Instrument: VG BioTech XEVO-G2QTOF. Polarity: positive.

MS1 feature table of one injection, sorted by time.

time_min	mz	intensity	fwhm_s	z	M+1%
14.05	223.060	1.4e2	4	-	-
14.06	258.889	2.2e2	4	-	-
14.06	125.961	2.0e2	3	-	-
14.07	133.945	1.2e2	4	-	-
14.07	142.965	2.5e2	3	-	-
14.08	134.955	1.7e2	6	-	-
14.09	154.969	2.0e2	3	-	-
14.09	154.989	1.6e2	2	-	-
14.10	195.950	1.6e2	4	1	24
14.10	116.949	1.4e2	4	-	-
14.11	164.948	3.3e2	5	-	-
14.12	156.971	1.3e2	3	-	-
14.13	89.939	1.4e2	4	-	-
14.13	163.964	1.3e2	3	-	-
14.13	246.860	1.6e2	3	-	-
14.13	114.968	1.3e2	8	-	-
14.14	171.994	1.7e2	4	-	-
14.14	140.999	1.4e2	11	-	-
14.15	164.942	2.3e2	4	-	-
14.15	154.989	1.7e2	8	-	-
14.16	139.966	2.3e2	5	-	-
14.16	154.965	1.6e2	4	-	-
14.19	195.948	3.7e2	22	-	-
14.19	186.984	1.3e2	3	-	-
14.21	149.933	1.6e2	4	-	-
14.21	172.976	1.6e2	6	-	-
14.21	169.977	1.2e2	4	-	-
14.22	143.961	4.4e2	4	-	-
14.22	182.964	1.6e2	13	-	-
14.22	116.947	1.3e2	7	-	-
14.23	156.964	3.3e2	7	-	-
14.24	96.960	3.0e2	17	-	-
14.24	171.992	1.8e2	7	-	-
14.25	139.965	3.0e2	8	-	-
14.26	145.955	3.7e2	2	-	-
14.26	131.967	1.8e2	2	-	-
14.26	235.867	1.3e2	4	-	-
14.27	147.934	1.4e2	2	-	-
14.28	133.949	1.3e2	7	-	-
14.28	130.009	1.2e2	6	-	-
